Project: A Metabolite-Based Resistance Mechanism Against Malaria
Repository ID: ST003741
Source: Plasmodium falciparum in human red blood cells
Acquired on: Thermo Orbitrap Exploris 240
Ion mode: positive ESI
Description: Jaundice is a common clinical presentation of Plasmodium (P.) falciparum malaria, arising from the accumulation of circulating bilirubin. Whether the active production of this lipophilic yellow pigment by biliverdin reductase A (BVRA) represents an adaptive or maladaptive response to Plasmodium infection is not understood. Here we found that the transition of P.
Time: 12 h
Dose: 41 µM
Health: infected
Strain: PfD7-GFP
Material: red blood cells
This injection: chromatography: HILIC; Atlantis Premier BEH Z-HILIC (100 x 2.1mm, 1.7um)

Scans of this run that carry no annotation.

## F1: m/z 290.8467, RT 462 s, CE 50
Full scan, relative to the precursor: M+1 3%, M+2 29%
++++ (above 50% of base peak): m/z 122.9244

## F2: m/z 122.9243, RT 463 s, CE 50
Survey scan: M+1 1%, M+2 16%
++++ (above 50% of base peak): m/z 122.9246
+++ (15-50%): m/z 73.1951 64.5610

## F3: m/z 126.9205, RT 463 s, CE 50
++++ (above 50% of base peak): m/z 40.9612
++ (4-15%): m/z 107.1142 49.0106

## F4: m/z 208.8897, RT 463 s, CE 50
++++ (above 50% of base peak): m/z 124.9223
+++ (15-50%): m/z 122.9245
++ (4-15%): m/z 136.6764 104.2137 94.6002 61.7929

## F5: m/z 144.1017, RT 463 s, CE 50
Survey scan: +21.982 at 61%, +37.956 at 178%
++++ (above 50% of base peak): m/z 144.1014
++ (4-15%): m/z 98.0599

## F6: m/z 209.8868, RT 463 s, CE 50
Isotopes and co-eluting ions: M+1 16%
++++ (above 50% of base peak): m/z 175.5955 94.3201 85.6835 72.2851 72.0121

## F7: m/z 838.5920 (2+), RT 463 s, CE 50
++++ (above 50% of base peak): m/z 831.5524 335.5351 301.2163 230.3388 218.2042 206.8849 159.2294 154.5649

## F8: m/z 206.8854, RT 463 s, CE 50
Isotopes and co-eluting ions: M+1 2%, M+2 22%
++++ (above 50% of base peak): m/z 122.9244

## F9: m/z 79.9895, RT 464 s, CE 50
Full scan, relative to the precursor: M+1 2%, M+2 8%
++++ (above 50% of base peak): m/z 73.1088 61.4215 56.8641 42.9793

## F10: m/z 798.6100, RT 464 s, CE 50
++++ (above 50% of base peak): m/z 122.9246
+++ (15-50%): m/z 292.8484 208.8841 206.8857 124.9229
++ (4-15%): m/z 206.7982

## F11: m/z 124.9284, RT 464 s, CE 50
++++ (above 50% of base peak): m/z 40.9612

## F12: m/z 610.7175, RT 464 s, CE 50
++++ (above 50% of base peak): m/z 122.9240 105.0618 77.5591 71.5705

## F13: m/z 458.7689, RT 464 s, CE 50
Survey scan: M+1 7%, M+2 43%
++++ (above 50% of base peak): m/z 122.9244
+++ (15-50%): m/z 206.8856

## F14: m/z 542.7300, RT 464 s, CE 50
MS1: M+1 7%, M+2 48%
++++ (above 50% of base peak): m/z 122.9243
+++ (15-50%): m/z 206.8856
+ (below 4%): m/z 290.8475

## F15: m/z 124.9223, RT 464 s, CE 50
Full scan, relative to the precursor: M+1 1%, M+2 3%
++++ (above 50% of base peak): m/z 40.9612
+ (below 4%): m/z 124.9230

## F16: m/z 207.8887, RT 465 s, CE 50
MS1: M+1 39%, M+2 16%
++++ (above 50% of base peak): m/z 150.8366 122.9251 87.0215 73.4655

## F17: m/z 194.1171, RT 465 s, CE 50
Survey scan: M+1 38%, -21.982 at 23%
++++ (above 50% of base peak): m/z 194.1182 135.0442
+++ (15-50%): m/z 158.4886 122.3943 85.4307 65.0731 63.5285 58.4369 45.8637 44.1027

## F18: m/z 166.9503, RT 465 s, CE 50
++++ (above 50% of base peak): m/z 93.3207 88.0001

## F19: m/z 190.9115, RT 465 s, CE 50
++++ (above 50% of base peak): m/z 100.9105 95.6288 65.2209 63.1130 46.4557 44.9298

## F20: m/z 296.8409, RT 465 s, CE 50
++++ (above 50% of base peak): m/z 221.9762 70.4633 51.3439

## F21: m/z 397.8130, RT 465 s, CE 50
++++ (above 50% of base peak): m/z 314.9515 291.9596 90.0944 89.1057

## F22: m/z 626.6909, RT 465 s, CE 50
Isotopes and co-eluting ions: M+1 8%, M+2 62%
++++ (above 50% of base peak): m/z 206.8857 122.9243
++ (4-15%): m/z 290.8475
+ (below 4%): m/z 159.1799

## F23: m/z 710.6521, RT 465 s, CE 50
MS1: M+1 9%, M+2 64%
++++ (above 50% of base peak): m/z 206.8857 122.9243
++ (4-15%): m/z 290.8471
+ (below 4%): m/z 272.7869

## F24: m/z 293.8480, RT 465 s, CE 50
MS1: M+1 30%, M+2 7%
++++ (above 50% of base peak): m/z 138.4931 124.9233 123.9284 122.3398 114.2777 78.3859 64.1059 60.1755

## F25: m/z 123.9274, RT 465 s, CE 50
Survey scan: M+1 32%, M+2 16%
++++ (above 50% of base peak): m/z 83.4676 67.4495 66.4952

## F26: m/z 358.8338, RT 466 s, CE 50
++++ (above 50% of base peak): m/z 258.0585 96.8392 87.9238 78.9647 61.0969

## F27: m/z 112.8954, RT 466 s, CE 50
++++ (above 50% of base peak): m/z 96.0810 70.0653
+++ (15-50%): m/z 112.8956

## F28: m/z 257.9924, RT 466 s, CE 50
++++ (above 50% of base peak): m/z 244.7619 241.6534 164.8822 151.6073 117.1143 88.7648 77.6241

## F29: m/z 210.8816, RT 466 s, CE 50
++++ (above 50% of base peak): m/z 178.5750 150.6374 145.1144 132.1001 105.4090 65.1574 60.0655

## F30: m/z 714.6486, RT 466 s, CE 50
++++ (above 50% of base peak): m/z 124.9224 122.9248
+++ (15-50%): m/z 375.7875 354.2772 350.7338 208.8855 173.8117
